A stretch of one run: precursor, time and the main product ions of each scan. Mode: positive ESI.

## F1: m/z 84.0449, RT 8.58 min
(53.9935,17) (56.0502,237) (62.9760,16) (63.9430,17)
(84.0449,999)

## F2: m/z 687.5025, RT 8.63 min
(154.0841,31) (279.1685,57) (348.2502,130) (415.3300,111)
(431.3251,58) (461.3341,530) (528.4122,61) (544.4072,85)
(574.4168,224) (687.5028,999)

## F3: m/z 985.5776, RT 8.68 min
(204.0630,25) (473.3130,42) (491.3233,72) (608.3817,127)
(654.3873,239) (755.4482,125) (801.4543,160) (868.5319,51)
(914.5335,34) (985.5734,999)

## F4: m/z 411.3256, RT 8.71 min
(69.0704,999) (81.0704,410) (83.0858,360) (93.0703,273)
(95.0860,461) (107.0855,346) (109.1015,373) (121.1013,285)
(145.1013,253) (411.3210,934)

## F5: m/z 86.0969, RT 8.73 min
(58.0658,82) (63.0811,45) (68.0501,66) (69.0341,65)
(69.0706,142) (71.0735,163) (86.0968,999)

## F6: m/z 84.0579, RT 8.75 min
(56.0502,660) (57.0537,93) (67.0103,37) (84.0560,999)

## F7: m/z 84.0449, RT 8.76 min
(56.0502,214) (57.0533,24) (84.0449,999)

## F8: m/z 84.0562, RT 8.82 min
(56.0502,347) (57.0473,31) (57.0536,59) (84.0560,999)

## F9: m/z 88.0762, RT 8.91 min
(58.0658,25) (59.9700,14) (70.0657,417) (71.0498,18)
(88.0761,999)

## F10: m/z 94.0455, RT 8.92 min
(71.0297,999) (80.5468,129) (82.5376,713) (88.4141,134)

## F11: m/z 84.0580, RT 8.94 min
(53.9637,26) (56.0502,398) (57.0536,298) (81.1073,30)
(84.0560,999)

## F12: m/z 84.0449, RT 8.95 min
(56.0501,252) (57.0535,109) (84.0449,999)

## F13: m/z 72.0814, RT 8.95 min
(51.9541,15) (55.0186,38) (55.0549,492) (55.6355,17)
(57.0580,120) (58.2627,16) (65.2493,17) (65.3317,16)
(68.8207,15) (72.0813,999)

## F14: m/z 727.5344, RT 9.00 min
(388.2809,114) (402.2977,150) (469.3777,100) (485.3709,64)
(501.3671,236) (515.3808,407) (568.4432,32) (584.4426,83)
(614.4520,193) (727.5338,999)

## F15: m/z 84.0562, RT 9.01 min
(56.0502,388) (57.0536,262) (84.0561,999)

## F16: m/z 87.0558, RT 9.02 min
(52.9025,45) (53.0082,41) (59.0612,82) (70.0657,999)
(87.0557,256)

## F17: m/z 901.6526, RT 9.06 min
(245.1510,246) (329.2066,241) (345.2022,260) (397.2697,239)
(413.2662,237) (481.3276,295) (549.3897,307) (617.4557,255)
(633.4456,234) (901.6516,999)

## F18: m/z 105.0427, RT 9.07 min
(79.0548,999) (95.0494,452) (103.0545,480) (105.0451,407)

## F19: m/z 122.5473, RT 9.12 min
(54.0346,396) (67.0547,253) (80.0499,396) (81.0454,740)
(81.0705,956) (82.0531,899) (82.0656,817) (95.0496,371)
(95.0606,999) (95.0859,338)

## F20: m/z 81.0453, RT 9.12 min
(53.0394,22) (53.9982,22) (54.0346,999) (79.0547,190)
(81.0452,645)

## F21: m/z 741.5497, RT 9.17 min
(279.1682,121) (392.2510,52) (402.2960,272) (469.3758,186)
(485.3709,96) (515.3816,780) (582.4601,75) (598.4590,120)
(628.4651,251) (741.5497,999)

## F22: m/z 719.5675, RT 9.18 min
(69.0704,46) (86.0968,999) (110.0965,26) (132.1017,31)
(199.1805,46) (227.1754,52) (245.1855,222) (447.3929,65)
(475.3889,162) (493.3999,33)

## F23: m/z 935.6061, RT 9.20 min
(323.1817,46) (433.2915,169) (435.2713,44) (451.3007,145)
(461.2880,80) (479.2993,149) (559.3599,76) (577.3708,771)
(605.3648,164) (935.6060,999)

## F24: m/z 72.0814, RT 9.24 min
(55.0185,18) (55.0550,407) (56.0503,11) (57.0580,128)
(72.0813,999)

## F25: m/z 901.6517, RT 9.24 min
(245.1513,327) (313.2125,339) (329.2089,484) (345.2016,462)
(397.2713,332) (413.2639,366) (465.3323,334) (481.3282,319)
(883.6340,296) (901.6495,999)

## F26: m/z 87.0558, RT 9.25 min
(59.0610,156) (60.0449,26) (70.0657,999) (74.0564,24)
(87.0557,290)

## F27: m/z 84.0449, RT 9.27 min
(56.0502,495) (57.0535,768) (84.0449,999)

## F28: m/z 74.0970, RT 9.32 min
(56.0502,186) (57.0343,18) (57.0706,25) (74.0970,999)

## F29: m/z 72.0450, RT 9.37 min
(53.0390,35) (53.0520,18) (54.0345,28) (55.0184,75)
(55.0550,999) (56.0502,47) (57.0580,348) (70.0659,26)
(72.0450,546)

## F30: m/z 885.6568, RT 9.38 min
(177.0893,85) (313.2120,97) (329.2079,253) (345.2018,90)
(397.2701,290) (465.3325,203) (481.3275,92) (617.4490,191)
(867.6440,392) (885.6632,999)

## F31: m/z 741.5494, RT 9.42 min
(140.0680,42) (265.1523,56) (364.2217,53) (430.3292,291)
(497.4072,150) (513.3996,63) (529.4011,46) (543.4124,639)
(642.4807,191) (741.5489,999)

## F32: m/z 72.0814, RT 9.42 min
(54.0345,16) (55.0185,36) (55.0550,407) (56.0502,9)
(57.0580,128) (72.0813,999)

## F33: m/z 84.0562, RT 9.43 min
(56.0502,563) (57.0474,144) (57.0535,999) (67.0548,11)
(84.0562,555)

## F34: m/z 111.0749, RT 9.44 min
(69.0453,27) (70.0293,29) (70.0406,36) (70.0657,231)
(78.9994,37) (88.0046,999) (97.0098,583) (100.0138,25)
(106.0149,27) (111.0749,123)

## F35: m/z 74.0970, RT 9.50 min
(56.0502,284) (57.0341,20) (57.0706,28) (74.0969,999)

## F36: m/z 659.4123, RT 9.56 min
(69.0704,33) (75.0714,33) (102.1402,32) (108.0543,32)
(165.0471,33) (168.9124,33) (235.1301,999) (340.2034,41)
(447.2704,416) (659.4080,697)

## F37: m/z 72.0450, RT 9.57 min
(53.0392,18) (54.0345,60) (55.0186,91) (55.0550,999)
(56.0501,74) (57.0580,392) (70.0658,22) (72.0449,554)

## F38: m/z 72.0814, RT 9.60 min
(53.0392,11) (54.0345,21) (55.0185,43) (55.0550,321)
(56.0502,23) (57.0580,117) (70.0658,8) (72.0813,999)

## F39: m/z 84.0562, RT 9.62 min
(56.0502,527) (57.0535,999) (67.0297,14) (84.0562,536)

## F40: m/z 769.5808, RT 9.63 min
(81.0705,44) (154.0833,40) (279.1678,174) (430.3284,382)
(497.4066,267) (513.4017,110) (543.4122,928) (626.4850,45)
(656.4973,295) (769.5806,999)

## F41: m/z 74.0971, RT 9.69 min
(56.0502,513) (57.0342,32) (57.0704,23) (69.8962,29)
(74.0970,999)

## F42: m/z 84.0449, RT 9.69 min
(56.0502,555) (57.0536,999) (67.0296,23) (84.0449,779)

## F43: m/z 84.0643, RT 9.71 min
(56.0502,518) (57.0536,999) (67.0297,21) (67.0549,18)
(84.0642,590)

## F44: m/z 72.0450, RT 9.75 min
(53.0393,49) (54.0345,61) (55.0186,118) (55.0550,999)
(56.0503,68) (57.0580,372) (70.0657,43) (72.0450,612)

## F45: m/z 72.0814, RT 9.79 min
(53.0393,13) (54.0345,22) (55.0186,30) (55.0549,317)
(56.0502,19) (57.0580,112) (70.0657,11) (72.0813,999)

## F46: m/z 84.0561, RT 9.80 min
(56.0502,520) (57.0535,999) (67.0297,21) (70.9467,17)
(84.0562,528)

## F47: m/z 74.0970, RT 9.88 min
(56.0502,585) (57.0342,41) (57.0704,26) (74.0970,999)

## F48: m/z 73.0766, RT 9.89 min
(50.1843,10) (55.0549,11) (56.0502,576) (56.0582,87)
(69.4986,10) (69.7248,87) (69.7289,32) (73.0765,999)

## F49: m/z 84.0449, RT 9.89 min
(56.0502,494) (57.0535,999) (67.0298,26) (67.0549,23)
(84.0449,580)

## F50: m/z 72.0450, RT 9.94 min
(53.0393,29) (54.0346,35) (55.0186,119) (55.0549,999)
(56.0502,82) (57.0580,333) (70.0657,43) (72.0449,527)

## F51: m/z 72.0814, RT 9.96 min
(53.0393,13) (54.0346,8) (55.0186,32) (55.0550,272)
(56.0503,19) (57.0580,103) (70.0657,17) (72.0813,999)

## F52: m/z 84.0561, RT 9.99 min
(56.0502,529) (57.0535,999) (67.0296,30) (67.0548,20)
(84.0562,531)

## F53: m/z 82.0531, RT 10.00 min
(54.0346,430) (55.0016,14) (55.0379,999) (56.0502,65)
(65.0392,42) (67.0297,138) (67.0423,241) (70.9471,30)
(80.0500,39) (82.0531,377)

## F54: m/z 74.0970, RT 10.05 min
(56.0502,681) (57.0342,37) (57.0705,22) (74.0969,999)

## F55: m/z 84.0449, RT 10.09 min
(56.0502,546) (57.0535,999) (67.0297,44) (67.0548,36)
(69.0579,10) (84.0449,698)

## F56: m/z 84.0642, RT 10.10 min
(56.0502,559) (57.0535,999) (67.0297,46) (67.0548,23)
(70.8944,12) (84.0642,698)

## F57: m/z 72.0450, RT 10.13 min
(53.0393,38) (54.0346,39) (55.0186,130) (55.0550,999)
(56.0502,77) (57.0580,398) (70.0656,34) (72.0449,444)

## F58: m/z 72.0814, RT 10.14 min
(53.0393,11) (54.0346,7) (55.0186,36) (55.0550,264)
(56.0502,21) (57.0580,109) (70.0657,13) (72.0813,999)

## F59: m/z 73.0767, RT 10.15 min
(56.0502,621) (56.0583,82) (62.0876,9) (73.0766,999)

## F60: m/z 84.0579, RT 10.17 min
(56.0502,570) (57.0535,999) (67.0297,37) (67.0548,36)
(84.0562,743)

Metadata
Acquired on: Q Exactive Plus
Setting: city: Norman
Extract: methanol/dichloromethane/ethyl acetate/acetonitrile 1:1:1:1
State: OK
Material: backyard soil
Method: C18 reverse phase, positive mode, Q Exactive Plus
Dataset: Universtiy of Oklahoma USA soils 2019
